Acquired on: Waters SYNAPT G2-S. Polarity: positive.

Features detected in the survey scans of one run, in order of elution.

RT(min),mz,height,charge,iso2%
0.43,365.107,4.8e2,-,-
0.43,277.113,4.0e2,-,-
0.43,229.048,3.4e2,-,-
0.43,361.084,3.2e2,-,-
0.43,210.049,3.2e2,-,-
0.43,417.027,3.0e2,-,-
0.43,359.234,2.9e2,-,-
0.43,523.593,2.9e2,-,-
0.44,230.137,4.3e2,-,-
0.44,440.169,3.8e2,-,-
0.44,419.118,3.8e2,-,-
0.44,354.280,3.3e2,-,-
0.44,261.127,3.2e2,-,-
0.44,621.384,2.9e2,-,-
0.44,400.977,2.9e2,-,-
0.44,421.230,2.9e2,-,-
0.46,372.089,4.7e2,-,-
0.46,364.136,3.7e2,-,-
0.46,352.104,3.2e2,-,-
0.46,430.152,3.1e2,-,-
0.46,430.433,3.1e2,-,-
0.46,580.290,3.0e2,-,-
0.48,130.157,5.9e2,-,-
0.48,424.198,5.3e2,-,-
0.48,387.121,4.5e2,-,-
0.48,751.223,3.9e2,-,-
0.48,746.549,3.8e2,-,-
0.48,333.055,3.4e2,-,-
0.48,357.061,3.3e2,-,-
0.49,416.030,4.6e2,-,-
0.49,503.326,2.9e2,-,-
0.51,348.321,5.4e2,-,-
0.51,344.108,4.8e2,-,-
0.51,356.114,3.1e2,-,-
0.53,430.156,4.8e2,-,-
0.53,407.177,3.6e2,-,-
0.53,539.158,3.3e2,-,-
0.53,429.234,3.3e2,-,-
0.53,196.941,2.9e2,-,-
0.53,633.104,2.8e2,-,-
0.55,781.127,5.5e2,-,-
0.55,214.250,4.0e2,-,-
0.55,185.060,3.3e2,-,-
0.55,709.118,3.2e2,-,-
0.55,413.260,3.0e2,-,-
0.55,387.094,3.0e2,-,-
0.57,277.115,3.7e2,-,-
0.57,658.500,3.5e2,-,-
0.57,374.372,2.9e2,-,-
0.59,261.073,5.3e2,-,-
0.59,502.492,5.0e2,-,-
0.59,803.229,5.0e2,-,-
0.59,721.496,3.4e2,-,-
0.59,591.377,3.3e2,-,-
0.59,342.012,3.1e2,-,-
0.61,310.162,5.1e2,-,-
0.61,637.295,4.7e2,-,-
0.61,282.047,4.5e2,-,-
0.61,286.068,4.3e2,-,-
0.61,623.295,3.1e2,-,-
0.61,199.178,2.9e2,-,-
0.63,305.060,3.6e2,-,-
0.63,523.591,3.3e2,-,-
0.63,162.088,2.9e2,-,-
0.64,343.069,3.5e2,-,-
0.64,387.132,3.4e2,-,-
0.64,401.260,3.1e2,-,-
0.66,504.100,4.4e2,-,-
0.66,372.093,4.0e2,-,-
0.68,391.203,4.6e2,-,-
0.68,377.092,4.1e2,-,-
0.68,395.161,3.6e2,-,-
0.69,404.092,4.9e2,-,-
0.69,663.446,4.6e2,-,-
0.69,373.180,3.4e2,-,-
0.69,373.114,3.3e2,-,-
0.71,387.123,4.8e2,-,-
0.71,224.088,4.6e2,-,-
0.71,346.342,4.3e2,-,-
0.71,783.135,3.9e2,-,-
0.71,621.389,3.1e2,-,-
0.73,321.127,5.0e2,-,-
0.73,212.234,4.2e2,-,-
0.73,332.109,3.7e2,-,-
0.73,364.137,2.9e2,-,-
0.75,615.442,3.4e2,-,-
0.75,635.402,3.0e2,-,-
0.75,270.020,2.8e2,-,-
0.76,416.027,3.7e2,-,-
0.76,337.230,3.2e2,-,-
0.78,782.141,5.5e2,-,-
0.78,333.058,3.4e2,-,-
0.78,261.128,3.2e2,-,-
0.78,417.103,3.0e2,-,-
0.80,414.163,3.3e2,-,-
0.80,204.099,3.2e2,-,-
0.80,353.125,3.1e2,-,-
0.80,236.086,3.1e2,-,-
0.80,129.101,2.9e2,-,-
0.80,838.225,2.9e2,-,-
0.81,474.458,5.9e2,-,-
0.81,615.394,5.3e2,-,-
0.81,210.990,3.5e2,-,-
0.81,725.220,3.3e2,-,-
0.81,373.065,3.1e2,-,-
0.81,310.197,3.0e2,-,-
0.81,185.060,2.9e2,-,-
0.84,365.151,4.1e2,-,-
0.84,208.093,4.0e2,-,-
0.84,361.068,4.0e2,-,-
0.86,403.103,4.9e2,-,-
0.86,294.066,3.6e2,-,-
0.86,600.458,3.1e2,-,-
0.88,446.131,5.7e2,-,-
0.88,547.350,4.1e2,-,-
0.88,166.084,3.4e2,-,-
0.88,623.297,3.1e2,-,-
0.88,304.080,3.1e2,-,-
0.89,407.178,5.4e2,-,-
0.89,708.117,4.8e2,-,-
0.89,360.333,3.5e2,-,-
0.89,387.094,3.5e2,-,-
0.89,165.111,3.2e2,-,-
0.91,313.155,5.0e2,-,-
0.91,118.064,3.3e2,-,-
0.91,196.941,3.2e2,-,-
0.91,357.060,2.9e2,-,-
0.91,361.084,2.8e2,-,-
0.93,663.439,3.7e2,-,-
0.93,577.361,3.6e2,-,-
0.93,453.203,3.4e2,-,-
0.93,417.162,3.4e2,-,-
0.93,591.376,3.1e2,-,-
0.95,253.224,4.7e2,-,-
0.95,445.285,4.1e2,-,-
0.96,522.585,4.1e2,-,-
0.96,422.189,3.7e2,-,-
0.96,637.457,3.5e2,-,-
0.96,437.097,2.9e2,-,-
0.98,266.994,4.1e2,-,-
0.98,311.166,3.9e2,-,-
0.98,665.576,3.4e2,-,-
0.98,275.045,3.4e2,-,-
0.98,403.405,3.3e2,-,-
0.98,361.138,3.1e2,-,-
0.98,350.194,3.0e2,-,-
1.00,502.487,4.2e2,-,-
1.01,332.302,5.8e2,-,-
1.01,782.143,5.5e2,-,-
1.01,681.482,3.4e2,-,-
1.03,346.069,5.1e2,-,-
1.03,236.087,2.9e2,-,-
1.05,658.503,5.0e2,-,-
1.07,337.229,5.6e2,-,-
1.07,310.164,5.0e2,-,-
1.07,400.980,2.9e2,-,-
1.07,468.384,2.8e2,-,-
1.08,242.281,4.5e2,-,-
1.08,663.444,3.6e2,-,-
1.08,838.221,3.4e2,-,-
1.08,348.082,2.8e2,-,-
1.11,542.560,4.6e2,-,-
1.11,709.118,3.5e2,-,-
1.11,710.195,3.4e2,-,-
1.11,338.158,3.0e2,-,-
1.13,210.989,3.0e2,-,-
1.15,519.131,3.2e2,-,-
1.15,614.471,3.0e2,-,-
1.16,502.492,5.8e2,-,-
1.16,531.523,4.4e2,-,-
1.16,763.214,4.0e2,1,-
1.16,333.052,3.2e2,-,-
1.16,313.154,3.1e2,-,-
1.18,318.072,5.2e2,-,-
1.18,746.550,3.5e2,-,-
1.18,539.155,3.5e2,-,-
1.18,690.186,3.1e2,-,-
1.20,420.238,5.1e2,-,-
1.20,424.191,5.0e2,-,-
1.20,326.961,4.5e2,-,-
1.20,430.154,4.2e2,-,-
1.20,503.324,3.2e2,-,-
1.21,144.100,5.3e2,-,-
1.21,221.081,3.5e2,-,-
1.21,214.250,3.3e2,-,-
1.23,635.402,3.3e2,-,-
1.27,489.048,2.8e2,-,-
1.28,440.170,4.7e2,-,-
1.28,351.107,4.6e2,-,-
1.28,306.301,3.4e2,-,-
1.28,725.219,3.3e2,-,-
1.30,147.009,3.8e2,-,-
1.30,664.450,3.0e2,-,-
1.32,416.030,4.2e2,-,-
1.33,311.164,3.8e2,-,-
1.33,139.121,3.6e2,-,-
1.33,399.244,3.6e2,-,-
1.33,275.091,3.5e2,-,-
1.33,552.630,3.0e2,-,-
1.35,639.268,4.1e2,-,-
1.35,430.083,3.7e2,-,-
1.35,324.179,3.4e2,-,-
1.38,387.130,4.2e2,-,-
1.38,376.354,4.0e2,-,-
1.38,133.084,3.3e2,-,-
1.38,401.260,3.3e2,-,-
1.38,360.331,3.2e2,-,-
1.38,233.076,3.2e2,-,-
1.38,210.049,3.1e2,-,-
1.38,421.232,2.8e2,-,-
1.40,373.180,4.6e2,-,-
1.40,360.121,4.3e2,-,-
1.40,689.195,4.2e2,-,-
1.40,352.210,4.1e2,-,-
1.40,631.104,3.5e2,-,-
1.40,368.175,3.0e2,-,-
1.41,472.444,5.6e2,-,-
1.41,522.589,5.1e2,-,-
1.41,403.091,5.1e2,-,-
1.41,389.089,5.0e2,-,-
1.41,373.116,4.0e2,-,-
1.41,387.124,3.3e2,-,-
1.41,417.104,3.3e2,-,-
1.41,377.091,3.1e2,-,-
1.41,286.067,3.1e2,-,-
1.41,243.130,3.1e2,-,-
1.41,166.084,2.9e2,-,-
1.43,332.109,4.3e2,-,-
1.43,361.065,4.0e2,-,-
1.43,387.118,3.8e2,-,-
1.43,242.280,3.4e2,-,-
1.43,413.258,2.9e2,-,-
1.45,152.069,4.2e2,-,-
1.45,357.061,3.9e2,-,-
1.45,162.089,2.9e2,-,-
1.47,637.296,4.1e2,-,-
1.48,403.104,5.4e2,-,-
1.48,224.088,5.1e2,-,-
1.48,333.056,4.8e2,-,-
1.48,332.183,4.0e2,-,-
1.48,478.219,4.0e2,-,-
1.48,408.356,3.2e2,-,-
1.48,316.082,3.2e2,-,-
1.48,294.141,3.0e2,-,-
1.50,351.109,4.7e2,-,-
1.50,533.337,4.0e2,-,-
1.50,416.029,3.7e2,-,-
1.50,492.178,3.2e2,-,-
1.52,600.458,4.2e2,-,-
1.52,337.135,3.7e2,-,-
1.52,721.497,3.1e2,-,-
1.53,345.087,3.8e2,-,-
1.55,614.172,5.6e2,-,-
1.55,313.153,4.2e2,-,-
1.55,304.081,4.1e2,-,-
1.55,236.087,3.0e2,-,-
1.57,360.332,4.1e2,-,-
1.57,453.202,4.0e2,-,-
1.57,400.978,3.9e2,-,-
1.57,261.127,3.5e2,-,-
1.59,217.101,5.9e2,-,-
1.59,407.181,5.2e2,-,-
1.59,210.990,4.5e2,-,-
1.59,664.451,3.6e2,-,-
1.59,570.449,3.6e2,-,-
1.59,378.186,3.1e2,-,-
1.59,129.101,3.0e2,-,-
1.60,459.081,3.0e2,-,-
1.62,420.240,3.8e2,-,-
1.62,319.126,3.1e2,-,-
1.62,387.092,3.0e2,-,-
1.67,393.239,4.3e2,-,-
1.67,556.428,3.6e2,-,-
1.67,387.128,3.1e2,-,-
1.68,332.350,4.5e2,-,-
1.68,407.186,4.1e2,-,-
1.68,468.382,3.1e2,-,-
1.68,356.115,3.0e2,-,-
1.70,305.059,3.8e2,-,-
1.70,360.325,3.7e2,-,-
1.70,305.153,3.1e2,-,-
1.72,377.091,3.9e2,-,-
1.72,275.044,2.9e2,-,-
1.73,802.239,5.4e2,1,-
1.73,512.408,4.0e2,-,-
1.73,229.047,3.6e2,-,-
1.73,664.449,3.4e2,-,-
1.73,403.145,3.3e2,-,-
1.75,489.312,4.5e2,-,-
1.75,333.307,3.1e2,-,-
1.75,401.258,2.9e2,-,-
1.77,352.106,3.2e2,-,-
1.79,232.094,5.9e2,-,-
1.79,342.013,3.9e2,-,-
1.79,132.100,3.5e2,-,-
1.79,133.084,3.1e2,-,-
1.80,708.122,5.0e2,1,-
1.82,364.137,4.2e2,-,-
1.82,351.150,3.9e2,-,-
1.84,395.161,3.3e2,-,-
1.84,199.177,2.9e2,-,-
1.85,423.154,4.6e2,-,-
1.85,565.231,3.3e2,-,-
1.87,618.339,3.2e2,-,-
1.89,178.131,4.1e2,-,-
1.89,207.029,3.3e2,-,-
1.89,417.027,3.3e2,-,-
1.89,497.226,2.9e2,-,-
1.92,504.101,3.3e2,-,-
1.92,124.963,3.2e2,-,-
1.92,373.066,2.9e2,-,-
1.93,430.153,4.5e2,-,-
1.93,413.260,4.3e2,-,-
1.93,529.509,4.3e2,-,-
1.93,345.092,3.8e2,-,-
1.93,373.181,3.4e2,-,-
1.93,230.136,3.1e2,-,-
1.93,155.972,2.9e2,-,-
1.95,494.192,5.3e2,-,-
1.95,261.073,4.9e2,-,-
1.95,489.048,3.1e2,-,-
1.97,221.082,4.4e2,-,-
1.97,375.208,4.3e2,-,-
1.97,253.115,4.0e2,-,-
1.97,227.107,3.8e2,-,-
1.97,209.166,3.5e2,-,-
1.97,243.131,3.3e2,-,-
1.97,679.430,3.2e2,-,-
1.97,489.308,3.1e2,-,-
1.99,332.057,4.3e2,-,-
1.99,368.420,4.1e2,-,-
1.99,185.060,3.1e2,-,-
1.99,422.189,2.8e2,-,-
2.00,429.082,5.8e2,-,-
2.00,283.085,5.8e2,-,-
2.00,348.321,5.5e2,-,-
2.00,277.101,4.6e2,-,-
2.00,286.308,2.9e2,-,-
2.02,372.088,4.7e2,-,-
2.02,631.103,4.4e2,-,-
2.02,665.573,3.5e2,-,-
2.02,577.117,3.2e2,-,-
2.02,400.978,3.1e2,-,-
2.02,305.153,3.0e2,-,-
2.02,658.504,2.9e2,-,-
2.04,208.094,4.7e2,-,-
2.04,663.444,3.8e2,-,-
2.04,348.083,3.7e2,-,-
2.04,402.216,3.2e2,-,-
2.05,552.625,5.1e2,-,-
2.05,327.377,4.0e2,-,-
2.05,644.484,3.5e2,-,-
2.05,374.372,3.5e2,-,-
2.05,311.097,3.4e2,-,-
2.05,792.657,3.2e2,-,-
2.05,321.126,3.0e2,-,-
2.05,658.499,3.0e2,-,-
2.07,420.235,5.9e2,-,-
2.07,242.281,3.9e2,-,-
2.07,360.382,3.8e2,-,-
2.07,332.108,3.7e2,-,-
2.07,389.089,3.6e2,-,-
2.07,252.120,2.9e2,-,-
2.07,304.079,2.8e2,-,-
2.09,171.147,5.6e2,-,-
2.09,457.154,5.1e2,-,-
2.09,329.101,4.4e2,-,-
2.09,751.222,4.0e2,-,-
2.09,404.089,3.9e2,-,-
2.09,360.119,3.8e2,-,-
2.09,180.967,3.8e2,-,-
2.09,357.062,3.7e2,-,-
2.09,430.084,3.4e2,-,-
2.09,621.388,3.2e2,-,-
2.09,419.118,3.1e2,-,-
2.09,459.081,2.8e2,-,-
2.11,422.463,5.8e2,-,-
2.11,474.459,5.1e2,-,-
2.11,224.089,4.3e2,-,-
2.11,283.044,3.8e2,-,-
2.11,478.217,3.6e2,-,-
2.11,431.081,3.0e2,-,-
2.12,266.997,5.6e2,-,-
2.12,725.219,4.6e2,-,-
2.12,346.341,4.2e2,-,-
2.12,375.209,4.0e2,-,-
2.12,344.109,4.0e2,-,-
2.12,591.377,3.2e2,-,-
2.12,429.233,2.9e2,-,-
2.12,316.082,2.9e2,-,-
2.14,229.048,5.2e2,-,-
2.14,430.436,2.9e2,-,-
2.16,556.435,4.2e2,-,-
2.16,377.091,4.1e2,-,-
2.16,526.423,3.7e2,-,-
2.19,500.476,4.5e2,-,-
2.19,333.055,4.2e2,-,-
2.19,332.184,3.8e2,-,-
2.19,199.179,3.2e2,-,-
2.19,139.121,2.9e2,-,-
